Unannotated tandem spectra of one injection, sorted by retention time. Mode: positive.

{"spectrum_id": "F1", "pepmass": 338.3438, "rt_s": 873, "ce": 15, "peak_mz": [61.9376, 93.0640, 94.0597, 96.1243, 121.0963, 131.0425, 133.0718, 149.1231, 150.0589, 150.0968, 159.0733, 163.1436, 166.8502, 167.8525, 168.8603, 185.8554, 186.8766, 197.1301, 203.8032, 210.0746, 224.1076, 224.9355, 227.8632, 238.0914, 254.1404, 256.0850, 269.1364, 269.2690, 292.1550, 293.9574, 303.3007, 313.3014, 315.0063, 321.3179, 322.3243, 324.1554], "ab": [0.29, 0.41, 1.00, 0.22, 0.99, 0.22, 0.78, 0.61, 0.29, 0.37, 0.29, 0.29, 0.26, 0.23, 0.29, 0.64, 0.31, 0.48, 0.39, 0.28, 0.24, 0.29, 0.28, 0.32, 0.27, 0.37, 0.89, 0.35, 0.50, 0.34, 0.36, 0.57, 0.36, 0.51, 0.23, 0.55]}

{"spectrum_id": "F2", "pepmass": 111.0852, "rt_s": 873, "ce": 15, "peak_mz": [72.9287, 85.9280, 85.9369, 95.0544, 98.9545, 100.9494], "ab": [0.18, 0.18, 0.23, 1.00, 0.22, 0.33]}

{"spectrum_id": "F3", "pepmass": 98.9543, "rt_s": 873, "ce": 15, "peak_mz": [54.1210], "ab": [1.00]}

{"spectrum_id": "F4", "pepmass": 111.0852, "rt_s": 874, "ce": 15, "peak_mz": [76.9252, 81.9297, 98.9529], "ab": [0.49, 0.29, 1.00]}

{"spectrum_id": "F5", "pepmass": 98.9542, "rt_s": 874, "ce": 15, "peak_mz": [53.0463, 54.9976, 56.0423, 63.0767, 69.9001, 70.9058, 73.0560, 74.8983, 77.8752, 78.9921, 85.9650, 87.0290, 87.9983, 93.0513, 93.8601], "ab": [0.33, 0.34, 1.00, 0.63, 0.54, 0.30, 0.20, 0.24, 0.30, 0.49, 0.83, 0.20, 0.34, 0.38, 0.82]}

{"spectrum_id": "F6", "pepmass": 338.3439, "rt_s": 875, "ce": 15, "peak_mz": [57.0624, 93.0644, 94.0576, 95.0768, 97.0948, 98.9662, 99.9610, 111.0722, 132.0624, 134.9644, 135.1098, 135.1134, 135.8912, 137.0902, 146.0629, 158.0752, 158.9246, 162.9583, 162.9890, 164.1507, 164.8548, 168.0523, 170.1516, 175.1065, 191.0220, 193.8479, 230.1151, 254.8552, 257.0251, 280.8323, 282.8392, 297.0943, 303.3044, 316.8981, 321.3051, 322.3142], "ab": [0.90, 1.00, 0.35, 0.52, 0.47, 0.31, 0.31, 0.29, 0.55, 0.49, 0.67, 0.56, 0.60, 0.42, 0.29, 0.33, 0.37, 0.46, 0.32, 0.38, 0.58, 0.29, 0.86, 0.30, 0.27, 0.59, 0.75, 0.34, 0.29, 0.38, 0.29, 0.59, 0.58, 0.58, 0.39, 0.35]}

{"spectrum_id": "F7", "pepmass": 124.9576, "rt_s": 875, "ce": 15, "peak_mz": [70.0834, 98.9560], "ab": [0.85, 1.00]}

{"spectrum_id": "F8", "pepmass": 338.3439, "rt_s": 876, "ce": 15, "peak_mz": [67.0467, 69.0631, 107.0775, 121.0955, 121.8610, 122.8594, 135.1110, 138.8542, 140.8548, 151.0918, 167.8827, 170.1450, 180.0027, 190.8287, 190.8357, 192.8346, 206.8242, 212.0359, 212.8280, 214.9147, 216.8322, 217.1148, 224.0683, 243.1319, 247.0922, 255.8541, 256.8516, 261.1147, 269.0360, 276.7657, 280.8340, 282.9789, 292.9648, 303.2997, 309.6735, 322.1339], "ab": [0.49, 0.60, 0.53, 0.38, 1.00, 0.49, 0.49, 0.55, 0.46, 0.39, 0.48, 0.53, 0.43, 0.40, 0.54, 0.43, 0.37, 0.62, 0.44, 0.88, 0.53, 0.40, 0.67, 0.37, 0.58, 0.61, 0.47, 0.38, 0.37, 0.38, 0.81, 0.41, 0.71, 0.44, 0.55, 0.41]}

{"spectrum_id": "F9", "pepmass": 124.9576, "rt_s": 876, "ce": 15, "peak_mz": [84.9548], "ab": [1.00]}

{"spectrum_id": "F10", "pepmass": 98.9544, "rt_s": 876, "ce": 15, "peak_mz": [51.0504, 51.9751, 61.0894, 63.0264, 73.0655, 75.0587, 77.9253, 83.9686, 85.9937, 86.1018, 87.8661, 87.9971, 92.9248], "ab": [0.23, 0.16, 0.27, 0.28, 0.21, 0.21, 0.34, 0.34, 0.23, 0.22, 0.16, 1.00, 0.25]}

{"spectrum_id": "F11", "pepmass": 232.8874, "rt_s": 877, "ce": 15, "peak_mz": [81.0373, 81.9528, 107.0420, 111.9563, 112.8837, 121.0949, 132.0759, 132.8780, 132.8957, 134.8982, 144.0476, 149.9104, 150.9084, 153.0154, 154.8899, 157.0477, 160.0018, 163.0270, 166.1030, 172.9245, 174.0829, 178.0749, 181.8605, 200.9362, 204.0829, 207.0822], "ab": [0.90, 0.39, 0.29, 0.82, 0.35, 0.44, 0.65, 0.37, 0.50, 1.00, 0.55, 0.23, 0.32, 0.40, 0.79, 0.26, 0.92, 0.82, 0.60, 0.86, 0.53, 0.30, 0.35, 0.29, 0.32, 0.47]}

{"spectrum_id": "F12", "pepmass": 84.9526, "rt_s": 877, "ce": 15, "peak_mz": [52.5557], "ab": [1.00]}

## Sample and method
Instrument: Waters SYNAPT G2-S
